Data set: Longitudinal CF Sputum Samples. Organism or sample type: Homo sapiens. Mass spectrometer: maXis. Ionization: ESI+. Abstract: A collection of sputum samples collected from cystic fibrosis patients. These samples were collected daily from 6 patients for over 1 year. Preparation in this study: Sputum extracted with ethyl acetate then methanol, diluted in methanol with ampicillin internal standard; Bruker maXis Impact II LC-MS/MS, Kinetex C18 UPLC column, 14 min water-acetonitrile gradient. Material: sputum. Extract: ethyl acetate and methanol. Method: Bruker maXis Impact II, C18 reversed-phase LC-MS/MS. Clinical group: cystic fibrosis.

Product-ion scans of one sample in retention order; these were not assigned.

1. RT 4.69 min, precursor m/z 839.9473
201.084:227
228.133:209
347.152:241
349.148:403
381.177:350
412.217:234
440.211:701
476.239:212
477.251:216
494.257:331
511.285:210
539.282:968
540.289:428
649.363:247
677.293:280
706.383:323
756.905:197
757.408:456
830.935:310
837.372:219
837.432:239
839.945:999

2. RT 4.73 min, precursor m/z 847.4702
201.089:151
260.155:105
349.146:157
471.246:104
493.764:119
542.227:164
571.317:95
663.701:113
709.383:94
802.662:96
808.000:578
808.998:122
839.423:99
839.483:113
843.366:131
843.421:227
843.630:268
844.126:242
844.230:123
844.367:166
845.453:103
847.466:999

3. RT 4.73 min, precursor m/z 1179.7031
325.189:39
355.232:31
379.231:33
440.288:30
441.267:90
442.260:185
443.274:94
564.561:43
607.330:40
640.531:34
679.366:30
720.437:40
737.455:94
738.443:134
739.436:580
740.435:277
741.454:55
977.915:30
1062.614:52
1072.905:34
1175.013:34
1179.699:999

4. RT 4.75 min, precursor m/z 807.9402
120.080:79
129.065:50
159.072:53
215.139:67
229.126:62
229.153:999
229.256:53
230.160:189
257.125:55
399.233:49
526.306:53
588.292:63
601.801:50
644.340:159
644.847:54
693.876:128
694.369:125
717.041:51
788.150:53
805.430:57
806.405:50
807.942:156

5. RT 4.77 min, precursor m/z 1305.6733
235.144:92
327.232:71
442.274:76
472.249:63
704.310:84
739.431:112
756.306:76
797.403:61
864.406:109
928.478:75
1054.745:78
1059.201:63
1074.164:74
1078.517:80
1105.888:75
1175.585:66
1191.168:60
1217.909:63
1243.993:69
1259.656:60
1290.099:60
1305.687:999

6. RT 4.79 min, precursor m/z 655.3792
104.053:145
201.124:380
212.101:368
229.157:348
231.172:146
246.087:385
325.183:229
341.212:132
359.172:836
360.174:189
427.235:164
440.289:179
442.264:886
443.269:346
458.242:236
472.257:619
473.263:186
543.332:318
554.297:140
571.326:999
572.336:230
622.353:288

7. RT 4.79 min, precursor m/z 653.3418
212.101:393
226.118:125
229.154:572
230.159:135
246.090:433
325.186:231
341.218:147
359.173:999
360.173:148
440.289:193
442.265:734
443.266:160
444.259:194
458.242:302
472.257:719
473.268:163
509.265:186
510.270:171
526.306:145
554.306:131
571.326:809
572.337:235

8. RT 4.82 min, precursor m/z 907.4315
231.169:29
276.118:31
347.154:50
425.275:48
486.234:39
487.243:32
616.337:29
654.347:26
682.353:129
682.531:26
683.363:43
761.367:34
769.399:28
769.879:39
770.381:51
862.415:27
862.892:30
862.926:38
863.402:33
897.914:28
904.437:37
907.434:999

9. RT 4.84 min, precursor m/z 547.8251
84.077:103
121.083:151
132.082:124
136.072:113
146.095:107
172.112:109
177.112:164
229.153:999
230.153:140
243.136:97
301.125:97
321.164:103
371.228:122
405.219:101
408.690:103
413.190:93
439.290:95
467.229:103
467.270:115
469.256:163
480.236:131
498.309:108

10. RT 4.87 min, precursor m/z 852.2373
136.073:104
157.062:102
187.107:122
229.153:198
244.093:135
312.156:126
456.190:98
549.238:139
608.854:106
668.378:156
695.855:99
748.322:139
808.003:999
809.002:193
809.768:145
810.051:100
822.171:121
843.910:152
849.010:99
849.706:105
850.051:340
850.422:133

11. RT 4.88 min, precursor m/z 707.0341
83.021:69
155.080:88
173.090:111
212.122:75
218.092:69
229.154:999
230.156:76
243.136:115
246.093:219
249.153:71
345.190:73
374.254:82
402.220:69
427.290:67
464.768:73
491.284:80
539.267:89
559.467:69
591.353:85
594.284:75
635.367:74
665.368:70

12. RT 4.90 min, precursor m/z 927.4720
118.084:155
358.193:75
535.828:104
582.364:98
593.371:74
674.352:81
696.089:89
709.721:73
715.869:104
743.682:76
775.369:81
810.649:78
842.972:79
860.431:84
867.385:82
875.859:80
923.008:999
923.798:86
923.955:100
924.004:323
924.547:76
925.041:86

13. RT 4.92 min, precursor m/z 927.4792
229.156:116
458.272:71
475.168:78
651.103:87
734.053:81
745.451:79
765.506:85
769.174:77
807.747:88
830.166:74
833.666:82
850.456:79
850.887:101
868.086:81
884.429:84
893.801:89
923.013:999
924.011:490
924.431:102
925.020:228
925.447:77
925.508:106

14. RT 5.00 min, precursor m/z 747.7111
102.054:131
104.054:152
198.085:279
229.116:182
246.090:663
315.110:190
315.149:139
462.173:212
480.192:214
552.257:162
579.258:176
647.119:146
658.798:141
666.348:234
703.362:192
703.670:165
704.371:184
736.370:154
741.380:171
742.038:175
742.382:353
747.714:999

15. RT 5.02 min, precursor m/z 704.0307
120.079:320
157.063:118
174.085:187
184.071:274
202.081:620
229.152:999
247.072:130
321.156:184
331.137:202
349.149:684
373.182:166
387.715:118
448.214:184
517.312:150
587.829:146
637.345:148
646.341:123
660.865:197
697.710:122
698.021:218
698.354:159
704.027:752

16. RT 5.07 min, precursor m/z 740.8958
112.045:93
129.103:88
136.075:85
203.137:98
229.166:168
283.148:103
330.165:85
415.233:123
506.982:85
515.282:92
528.318:157
556.324:85
587.656:91
594.909:100
608.843:88
646.343:97
693.316:92
696.335:116
700.358:88
737.729:92
737.906:122
740.900:999

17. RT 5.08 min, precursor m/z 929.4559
159.090:38
166.060:38
373.192:80
447.967:52
520.291:42
564.309:58
683.371:44
728.281:39
746.988:53
806.242:52
832.590:42
835.955:52
848.956:39
919.954:40
920.925:54
925.024:54
926.482:142
926.999:55
927.505:93
927.684:46
927.942:44
929.454:999

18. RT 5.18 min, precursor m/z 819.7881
203.066:282
399.185:294
557.320:999
558.324:411
566.324:228
628.361:571
629.358:426
693.406:222
737.894:406
738.394:240
739.390:258
747.419:255
752.104:256
752.428:546
752.780:203
753.096:287
756.410:659
757.415:339
794.432:276
794.926:203
816.925:215
819.791:494

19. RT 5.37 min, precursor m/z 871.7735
127.088:102
128.089:74
143.123:63
175.098:67
203.090:69
214.128:72
260.113:102
313.151:56
345.191:153
373.188:285
508.787:73
555.274:56
646.812:66
660.842:61
703.381:61
704.376:63
775.077:74
786.050:65
795.126:86
866.432:86
868.464:71
871.775:999

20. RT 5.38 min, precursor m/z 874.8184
175.092:80
295.169:161
345.196:159
373.190:195
382.190:83
476.232:93
504.221:111
630.827:70
777.914:182
778.359:89
778.418:92
778.920:108
793.442:71
841.767:72
848.434:88
871.443:426
871.767:583
872.100:999
872.437:536
872.774:229
873.116:113
874.825:107

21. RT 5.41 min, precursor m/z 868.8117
188.111:264
260.106:732
302.152:330
345.196:906
371.198:369
373.188:999
452.255:249
504.238:319
509.298:267
688.141:271
704.396:237
749.379:262
775.425:303
783.153:264
809.670:237
813.763:402
814.103:425
838.685:273
839.103:267
859.476:253
866.079:280
866.482:303

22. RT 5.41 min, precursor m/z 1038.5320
196.071:82
278.090:80
300.189:98
403.184:999
516.267:177
680.839:81
810.029:94
869.792:114
910.025:86
930.466:120
969.914:78
976.997:81
996.153:85
1021.873:93
1033.512:151
1034.038:85
1034.485:78
1035.535:196
1035.850:106
1036.016:95
1036.528:189
1037.031:148

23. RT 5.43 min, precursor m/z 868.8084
143.122:431
175.090:340
260.103:844
345.193:600
373.188:725
391.145:395
428.231:410
428.264:356
504.224:766
508.797:363
704.385:999
741.384:363
775.414:365
781.085:322
794.931:639
801.792:392
804.426:319
851.477:344
865.749:461
866.102:620
866.446:331
868.800:513

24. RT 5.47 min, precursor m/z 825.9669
262.120:178
306.143:145
390.173:289
396.188:149
434.246:534
435.248:297
519.215:341
547.329:549
548.320:158
643.830:140
646.393:472
647.394:168
673.404:217
695.419:222
738.926:205
739.435:133
739.909:164
759.488:364
767.942:181
779.375:307
823.085:136
825.969:999

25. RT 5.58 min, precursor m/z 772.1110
86.092:162
132.099:196
184.074:333
228.135:175
242.151:160
246.142:999
368.198:148
386.196:190
514.261:164
552.293:220
558.328:178
580.797:323
627.345:211
628.351:148
637.346:371
637.842:254
686.415:293
687.407:204
693.870:208
694.386:166
694.891:223
728.409:143

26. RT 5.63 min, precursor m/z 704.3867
184.073:999
185.074:88
217.141:70
246.095:61
281.142:59
301.156:69
330.160:63
409.170:58
461.851:58
466.276:66
473.288:58
547.250:58
551.221:78
576.097:77
622.332:106
669.762:62
672.837:63
684.377:85
701.339:58
701.371:69
702.552:67
704.376:202

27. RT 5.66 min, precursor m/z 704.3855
147.113:38
159.093:46
164.080:37
182.082:53
184.073:999
185.071:111
215.157:39
229.114:40
252.077:41
281.140:45
340.299:37
417.081:37
465.775:40
468.713:38
534.630:39
585.287:56
593.304:39
649.363:41
666.377:40
675.815:39
702.527:42
704.377:53

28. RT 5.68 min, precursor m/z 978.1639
136.080:70
182.079:75
230.112:999
324.230:70
373.237:83
385.199:71
519.799:84
737.540:70
746.416:105
774.808:72
784.727:78
796.857:79
825.815:97
866.436:74
875.439:79
932.494:70
943.545:86
947.050:112
967.033:117
967.494:130
976.545:114
978.171:73

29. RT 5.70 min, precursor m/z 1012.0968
138.913:61
192.184:70
199.109:91
263.137:65
283.125:91
340.184:76
457.266:469
458.265:88
494.280:74
703.517:93
726.418:81
801.008:97
872.463:82
900.319:73
907.836:94
953.073:91
953.550:165
954.051:74
959.436:65
1010.044:60
1010.387:63
1012.106:999

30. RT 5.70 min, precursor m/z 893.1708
129.100:76
223.035:72
223.099:72
229.153:999
230.158:144
247.129:78
414.272:99
419.232:75
539.234:76
574.155:76
616.314:72
642.678:68
667.365:78
674.438:76
688.299:87
736.384:89
766.389:74
840.409:76
882.000:72
883.970:87
889.681:112
891.483:70

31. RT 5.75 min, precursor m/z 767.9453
184.071:219
187.146:308
215.134:149
216.140:77
272.163:172
327.200:111
339.205:79
385.197:93
403.193:390
488.291:105
489.286:80
498.274:101
506.304:144
516.282:138
517.291:130
619.395:218
649.890:132
650.391:196
723.403:82
732.474:149
733.465:130
767.946:999

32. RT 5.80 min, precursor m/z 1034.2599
86.095:74
104.105:53
112.064:54
159.074:54
203.050:59
217.116:999
283.130:57
330.202:315
330.250:52
501.238:54
585.333:61
607.800:61
653.417:143
691.165:55
838.538:65
838.586:52
898.078:73
962.198:60
962.576:60
972.552:58
1011.230:56
1029.511:53

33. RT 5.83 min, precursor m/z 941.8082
86.097:222
136.080:242
230.112:338
253.117:999
274.093:238
366.143:266
474.244:262
545.275:218
619.303:260
657.355:226
678.486:215
726.388:226
756.916:207
765.470:215
785.230:240
787.099:207
838.390:232
908.228:222
911.799:242
912.513:244
923.930:423
924.424:298

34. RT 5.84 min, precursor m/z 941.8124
221.086:125
253.116:999
299.211:124
366.128:197
412.260:165
453.221:130
490.732:127
576.333:124
578.566:120
586.336:135
614.314:119
619.300:145
632.316:120
679.358:127
858.345:119
865.494:141
868.467:145
888.419:164
891.143:179
912.131:129
939.469:168
940.009:119

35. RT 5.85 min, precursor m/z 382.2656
95.088:629
97.067:784
110.064:873
129.105:644
135.114:770
139.075:947
147.117:666
151.070:807
152.170:644
157.107:836
171.059:799
177.161:784
178.094:710
179.050:725
179.077:659
183.022:710
193.081:681
193.195:681
206.989:999
266.045:888
329.218:674
374.254:710

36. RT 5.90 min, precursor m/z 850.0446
86.094:69
141.103:74
173.130:77
206.935:74
242.154:76
245.132:82
267.130:77
408.730:75
447.194:75
619.312:73
626.346:73
647.338:74
663.380:70
711.056:74
756.305:74
797.325:69
808.003:999
809.003:175
811.849:71
815.521:73
829.064:72
850.052:143

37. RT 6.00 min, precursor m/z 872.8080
101.070:260
187.146:329
189.067:164
215.140:544
249.126:197
306.148:276
343.198:999
344.193:229
462.243:275
575.336:226
722.398:225
770.755:213
774.430:176
789.772:184
790.089:179
790.429:167
794.443:150
801.429:176
833.786:355
834.113:184
867.153:194
872.814:285

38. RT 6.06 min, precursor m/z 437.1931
84.079:50
120.988:43
128.982:50
136.930:41
168.110:37
175.108:37
195.103:37
210.094:50
216.053:62
216.979:38
239.103:48
260.130:35
261.036:37
274.975:58
287.155:55
303.120:126
304.130:41
319.013:44
319.199:49
327.170:36
346.157:36
437.193:999

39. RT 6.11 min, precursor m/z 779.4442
119.084:115
136.096:58
162.100:66
184.071:147
217.136:72
218.142:71
245.131:175
363.209:63
365.152:69
366.950:62
367.178:79
389.304:90
415.208:145
416.213:114
437.190:999
438.197:185
453.767:81
635.537:68
681.372:76
693.982:68
754.418:60
774.114:77

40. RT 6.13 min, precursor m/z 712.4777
104.044:22
111.117:23
119.083:46
125.058:22
189.165:22
250.253:38
251.246:26
280.262:999
281.265:199
282.271:32
297.159:33
298.273:104
299.300:32
300.311:26
353.152:28
427.253:24
437.192:279
438.192:42
607.353:26
681.870:22
699.436:31
709.411:25

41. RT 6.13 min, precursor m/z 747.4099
145.061:105
165.055:100
182.081:143
184.073:236
283.129:110
345.159:84
361.275:102
415.211:418
437.190:999
438.197:194
453.153:78
478.765:101
565.826:86
603.819:78
697.873:92
704.208:83
729.763:87
743.641:100
744.379:93
744.616:101
745.574:105
747.420:130

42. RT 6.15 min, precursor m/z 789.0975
119.084:359
184.071:845
277.157:270
281.137:377
339.276:168
378.207:300
415.210:999
416.224:199
419.233:147
432.231:156
437.193:451
438.191:234
488.254:550
489.266:259
559.296:175
578.869:239
605.541:444
606.555:367
631.383:146
672.374:162
786.607:310
787.588:161

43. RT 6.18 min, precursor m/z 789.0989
184.072:999
185.071:102
229.127:189
339.293:84
352.289:94
371.207:104
415.210:398
416.214:115
437.190:302
488.255:216
559.292:265
603.544:142
605.548:363
606.554:177
607.558:102
682.124:99
709.768:80
726.207:80
775.787:83
782.933:120
786.597:285
786.648:208

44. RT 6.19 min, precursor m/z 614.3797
95.098:52
101.067:58
126.056:96
138.054:842
139.059:52
144.068:74
168.066:280
186.075:121
204.085:321
252.265:64
264.265:999
265.269:278
266.276:52
282.280:159
366.140:154
437.194:110
467.798:59
502.497:232
520.506:416
521.504:133
524.524:57
526.325:52

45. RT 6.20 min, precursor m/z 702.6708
124.998:32
184.073:999
185.076:32
187.108:29
255.096:148
269.109:68
273.107:42
337.271:67
338.275:47
364.262:47
386.188:54
416.199:38
437.188:48
512.253:55
551.273:33
559.505:58
658.006:29
659.316:99
660.310:45
669.305:55
685.549:42
689.312:31

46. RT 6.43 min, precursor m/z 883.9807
212.851:78
241.166:89
244.121:115
313.143:81
337.264:105
337.308:75
341.141:252
358.172:999
359.177:285
361.267:90
413.447:87
467.234:107
471.277:94
478.288:89
520.331:91
542.319:455
543.321:152
633.638:109
746.055:83
760.081:128
824.148:78
881.822:77

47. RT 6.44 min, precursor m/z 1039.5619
104.107:52
161.089:86
184.073:142
215.135:55
216.152:49
217.100:49
267.205:47
484.250:77
520.336:999
521.339:230
522.338:51
542.320:163
544.318:69
558.294:97
663.454:46
713.903:51
752.045:49
769.942:62
808.634:46
922.015:50
1035.551:53
1037.607:67

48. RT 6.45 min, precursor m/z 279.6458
104.108:142
110.976:72
112.991:167
124.999:721
136.930:119
147.003:79
149.014:100
154.939:154
162.947:163
166.059:93
172.955:178
180.957:97
181.026:157
184.073:999
190.961:233
198.966:126
216.977:280
224.109:81
228.974:86
240.100:434
241.106:84
257.105:71

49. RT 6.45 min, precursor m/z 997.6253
182.081:17
184.072:482
185.074:50
186.080:19
297.168:16
361.271:21
480.335:24
482.333:43
483.322:19
494.322:24
502.332:28
520.338:999
521.343:366
522.358:24
524.278:27
534.357:25
539.298:17
542.321:162
543.320:16
544.353:16
697.218:16
800.945:16

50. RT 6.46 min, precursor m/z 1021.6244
184.073:366
185.076:20
502.323:17
520.338:999
521.342:295
522.340:49
542.322:30
543.324:13

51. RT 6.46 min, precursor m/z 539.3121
86.099:23
104.106:101
146.981:405
164.993:32
184.074:82
240.098:125
241.095:21
337.272:426
338.279:22
359.252:108
371.183:22
473.195:35
474.205:23
483.248:999
483.314:17
484.253:96
495.155:46
499.211:27
502.263:30
509.769:22
510.287:18
539.312:171

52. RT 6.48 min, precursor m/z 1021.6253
184.073:377
185.076:13
361.271:39
483.249:21
502.297:25
520.339:999
520.413:14
521.339:271
522.343:49
524.274:14
542.322:64
543.322:14
544.330:55
545.343:17
566.321:23
567.329:16
697.530:11
954.854:10

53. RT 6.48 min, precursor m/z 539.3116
86.097:65
104.108:83
146.983:358
147.119:44
184.072:401
187.096:51
240.102:87
264.060:26
337.272:442
338.279:25
356.230:25
359.253:40
371.182:28
456.183:33
473.206:49
483.247:999
484.250:55
484.509:26
497.194:61
510.274:24
530.225:32
539.315:89

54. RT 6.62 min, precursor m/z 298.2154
86.094:59
100.076:39
107.086:40
118.075:50
151.072:43
158.059:44
159.066:627
160.071:131
172.076:999
173.085:190
174.085:185
184.073:66
185.084:36
186.089:181
186.139:50
200.109:40
205.074:43
225.037:42
254.962:37
255.992:45
282.271:38
298.213:632

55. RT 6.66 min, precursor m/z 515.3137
86.097:24
104.107:55
109.103:27
139.069:22
140.068:23
146.981:324
164.993:23
184.072:52
240.100:146
241.105:22
257.252:26
273.008:26
313.274:416
314.276:135
335.252:26
359.174:50
359.673:26
459.248:999
459.330:24
460.248:79
485.771:36
515.307:162

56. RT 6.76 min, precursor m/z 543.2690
104.108:91
105.109:39
120.057:39
125.000:71
129.089:38
184.073:999
185.084:46
205.196:70
207.998:789
269.223:39
321.932:54
339.287:791
340.291:95
361.265:46
395.986:48
459.249:60
475.212:237
476.213:47
493.215:63
494.261:46
499.352:47
528.348:96

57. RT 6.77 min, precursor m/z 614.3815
126.054:157
138.055:999
139.058:83
144.069:74
168.065:528
169.070:72
186.076:212
204.086:443
264.267:780
265.274:155
282.278:128
339.288:146
366.141:162
367.136:91
496.340:161
497.343:87
502.501:240
503.498:80
504.499:67
520.509:652
521.516:228
522.512:122

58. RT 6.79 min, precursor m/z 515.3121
86.099:27
104.107:343
146.980:78
181.125:22
184.082:22
238.032:26
313.273:117
339.286:59
341.317:23
359.690:28
442.237:22
457.259:23
459.247:999
460.250:64
467.874:22
475.217:25
477.282:24
478.335:25
479.340:32
485.791:38
491.185:25
515.315:34

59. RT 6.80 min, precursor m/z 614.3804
126.055:175
138.054:872
144.063:130
168.064:502
186.077:309
204.086:525
253.269:58
264.266:999
265.271:274
282.280:149
302.309:53
339.289:231
340.287:60
366.138:315
367.138:54
490.503:62
502.499:275
503.497:66
504.507:110
505.513:78
520.505:855
521.507:342

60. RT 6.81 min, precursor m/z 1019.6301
104.105:33
184.073:450
185.071:45
198.088:30
339.286:180
366.136:29
478.326:45
480.300:62
481.298:26
485.263:49
493.348:26
496.339:999
497.348:229
518.316:37
522.353:893
523.355:205
523.424:28
524.364:46
544.338:464
545.339:119
804.466:28
1017.684:461

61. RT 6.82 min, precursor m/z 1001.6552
184.072:354
185.075:25
339.288:37
480.308:18
504.348:24
522.354:999
523.358:260
524.359:50
525.356:10
544.335:20

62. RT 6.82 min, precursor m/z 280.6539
86.097:181
98.984:67
104.106:188
105.107:67
112.989:78
125.000:434
136.929:175
154.945:195
162.945:146
172.952:125
180.956:107
181.026:293
182.025:63
184.072:999
185.080:111
190.962:82
198.968:130
216.978:229
228.976:153
240.098:410
241.102:98
258.043:91

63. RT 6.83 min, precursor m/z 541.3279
86.098:41
104.107:126
146.982:480
164.993:33
184.072:24
240.098:192
241.099:22
339.288:582
340.292:88
361.272:41
372.187:52
372.689:17
475.209:45
476.209:17
485.262:999
486.264:50
501.229:16
504.281:34
504.344:16
511.793:46
512.290:29
541.325:231
